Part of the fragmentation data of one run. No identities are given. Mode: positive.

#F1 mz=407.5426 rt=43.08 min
361.353:25 360.381:100

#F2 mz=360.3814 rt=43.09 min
294.157:38 293.110:19 275.258:27 263.234:100

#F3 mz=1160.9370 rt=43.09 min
1143.845:6 1142.923:14 1140.953:4 1137.967:4 947.730:5 946.768:18 945.759:11 880.443:4 878.664:4 877.846:9 410.303:13 408.386:4 393.345:3 392.168:12 374.321:4 362.173:4 285.200:10 284.173:100 282.264:12 267.309:5 266.215:39 264.139:13

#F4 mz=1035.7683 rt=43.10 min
1033.719:6 1032.972:4 1018.832:4 1018.022:6 1016.792:25 1015.833:72 1014.943:84 997.732:3 982.617:22 968.775:12 967.756:24 947.159:12 942.810:16 941.858:40 940.950:46 940.123:11 880.976:18 879.882:100 878.792:70 877.729:12 309.164:6 291.100:9

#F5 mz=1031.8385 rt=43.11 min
1014.789:24 1013.772:80 995.612:4 940.775:15 939.816:60 878.863:28 877.737:100 309.156:7 291.047:8

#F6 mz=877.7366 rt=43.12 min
860.603:7 859.885:38 804.625:23 803.676:100 724.708:23 723.697:67 598.467:8 597.591:19 579.327:22 528.437:8 527.445:51 509.413:8 453.529:7 443.512:8 435.447:10 409.113:7 373.347:71 357.354:26 355.380:6 337.359:6 210.965:25 183.151:6

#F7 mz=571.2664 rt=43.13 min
549.677:7 548.940:12 527.271:8 460.038:5 458.990:100 450.298:13 428.373:5 414.766:7 385.910:9 363.985:10 357.375:6 341.919:32 319.821:12 313.177:10 309.205:7 273.916:11 265.153:9 221.155:21 207.776:6 199.098:11 177.229:8 133.157:9

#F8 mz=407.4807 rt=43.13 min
391.302:5 389.076:7 361.447:100 272.920:3

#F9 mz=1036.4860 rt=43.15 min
1033.780:3 1018.909:4 1017.966:11 1016.762:26 1015.753:79 1013.758:4 982.962:100 968.855:10 967.840:22 948.318:6 947.438:83 943.779:3 942.770:13 941.619:64 880.825:18 879.870:83 878.957:21 877.874:5 628.597:4 515.572:13 309.083:6 274.231:4

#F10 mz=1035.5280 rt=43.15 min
1016.845:12 1015.809:49 1014.789:99 996.833:4 968.741:3 967.762:9 942.808:4 941.787:29 940.777:70 939.734:5 880.850:9 879.794:40 878.869:100 878.197:22 309.126:10 291.165:9

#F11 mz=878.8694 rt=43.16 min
860.870:16 860.080:7 805.666:10 804.721:84 725.548:19 724.689:100 723.935:23 598.500:21 580.634:4 579.778:14 529.403:10 528.453:22 527.432:29 509.345:11 444.409:8 427.923:14 374.434:24 373.462:33 355.318:4 340.422:4 212.151:9 211.023:15

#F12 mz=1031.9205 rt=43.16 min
1014.849:25 1013.819:86 995.626:4 940.705:16 939.795:57 878.802:26 877.772:100 309.116:9 291.129:7

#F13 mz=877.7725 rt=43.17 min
859.835:68 804.768:30 803.679:70 724.651:33 723.560:100 597.574:27 580.492:10 579.484:23 527.485:63 523.421:11 510.606:6 509.607:7 505.513:7 443.221:13 427.339:20 408.730:6 407.436:11 374.463:10 373.372:72 339.289:29 211.139:20 197.248:9

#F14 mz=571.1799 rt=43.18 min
548.969:21 547.447:7 526.901:10 459.054:100 397.209:7 385.676:15 364.029:20 357.322:11 341.778:24 339.665:6 319.891:8 313.372:18 309.188:6 295.757:11 273.751:12 265.281:12 251.833:21 243.270:9 229.784:26 221.162:18 177.170:15 133.121:15

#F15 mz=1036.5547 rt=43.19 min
1034.890:5 1018.717:10 1017.917:13 1016.775:29 1015.703:71 982.903:100 968.751:8 967.669:14 947.385:83 942.705:12 941.724:47 940.954:8 880.827:15 879.856:85 878.980:18 877.827:5 858.521:5 628.600:5 515.433:12 345.288:5 309.087:6 274.310:5

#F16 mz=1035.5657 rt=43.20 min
1016.838:12 1015.801:40 1014.712:99 996.765:3 968.891:3 967.768:5 942.784:6 941.787:27 940.616:72 880.733:8 879.834:43 878.844:100 878.053:19 309.075:7 291.078:7

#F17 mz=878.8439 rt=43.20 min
860.846:15 805.712:17 804.776:91 803.998:37 725.626:49 724.687:100 723.747:38 598.538:22 580.371:21 528.487:39 527.474:27 524.548:11 454.314:11 436.478:13 428.199:19 427.127:17 374.398:33 373.372:56 358.398:35 357.363:29 339.187:14 211.179:16

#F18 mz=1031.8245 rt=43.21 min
1014.808:17 1013.859:91 995.616:4 940.849:10 939.791:65 878.757:20 877.770:100 309.183:7 291.121:8

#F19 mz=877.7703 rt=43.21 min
859.947:22 804.887:5 803.750:47 724.648:13 723.655:100 706.099:3 598.660:7 597.656:22 579.545:21 528.531:9 527.475:29 509.507:6 505.469:6 443.456:3 427.342:21 408.304:6 374.229:4 373.322:50 339.308:17 337.369:3 223.275:6 211.042:22

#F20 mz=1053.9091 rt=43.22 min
1051.886:5 1051.197:11 1037.896:5 1036.845:20 1035.823:39 963.896:4 962.792:16 961.784:37 901.952:8 900.912:49 899.944:100 826.877:7 825.872:13 746.903:4 745.997:7 331.020:19

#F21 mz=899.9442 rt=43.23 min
899.936:64 882.887:11 881.865:21 825.987:10 747.849:9 746.856:54 745.894:100 528.445:4 527.544:10 457.504:4

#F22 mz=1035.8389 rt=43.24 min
1017.843:6 1016.823:22 1015.781:81 1014.768:100 997.690:3 996.660:4 982.760:6 967.680:10 942.774:14 941.775:52 940.757:60 939.922:8 881.911:4 880.794:18 879.881:75 879.038:95 878.319:52 309.136:12 291.137:7

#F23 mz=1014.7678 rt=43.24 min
997.638:55 996.553:43 941.877:8 940.862:3 878.757:3 861.894:38 860.803:45 860.025:11 805.862:6 804.749:12 642.531:8 641.420:9 571.431:6 347.049:10 293.034:3 292.115:12 291.138:100 216.991:7 212.109:3 211.084:13

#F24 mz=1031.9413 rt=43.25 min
1014.911:21 1013.831:82 995.581:5 940.804:13 939.777:58 878.869:28 877.780:100 309.201:6 291.193:7

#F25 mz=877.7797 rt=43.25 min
859.662:16 804.774:22 803.670:79 724.667:6 723.611:100 598.638:5 597.659:25 579.439:19 528.431:5 527.532:33 509.601:8 505.510:4 453.376:4 435.454:3 427.399:27 407.496:10 373.245:52 357.430:28 211.040:19

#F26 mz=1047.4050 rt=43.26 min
1045.865:26 1044.644:17 1040.594:36 1029.486:9 1027.534:32 1013.994:30 1004.968:21 1002.775:32 1001.807:68 993.960:40 967.287:38 966.391:100 958.404:79 932.824:21 909.723:9 775.664:14 666.422:12 553.400:20 537.505:13 384.436:24 383.243:20 367.397:9

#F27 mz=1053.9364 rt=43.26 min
1053.936:24 1051.440:14 1037.856:5 1036.822:22 1035.872:38 963.832:4 962.776:18 961.820:38 901.859:10 900.881:49 899.949:100 826.948:7 825.847:13 746.934:4 745.889:6 331.051:18

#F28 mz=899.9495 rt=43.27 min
882.935:7 881.910:19 825.886:6 747.906:6 746.832:48 745.801:100 527.506:15 457.467:5

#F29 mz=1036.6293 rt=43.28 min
1018.755:8 1018.048:20 1016.770:35 1015.759:95 983.279:34 982.650:73 968.841:6 967.810:13 947.752:26 947.127:70 942.786:14 941.890:59 941.059:12 881.872:6 880.872:34 879.835:100 878.917:24 877.745:7 628.358:7 515.402:8 345.413:6 309.137:6

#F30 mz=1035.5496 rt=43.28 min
1016.767:7 1015.820:30 1014.826:83 942.738:4 941.783:18 940.754:60 880.779:7 879.798:31 878.700:100 309.180:7 291.142:6

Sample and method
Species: Natrarchaeobius chitinivorans
Mass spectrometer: LTQ XL
Study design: Intact polar lipids of halo(alkali)philic archaea from hypersaline lakes were profiled, one run per strain. The design is a survey of lipid composition across species, with no experimental treatment.
Setting: hypersaline lake isolate
Material: archaeal biomass lipid extract
Project: Lipidome of archaea From Hypersaline Lakes2
Keywords: amylolytic natronoarchaea, sulfur-respiring haloarchaea, hypersaline lakes, lipids, archaea
Accession: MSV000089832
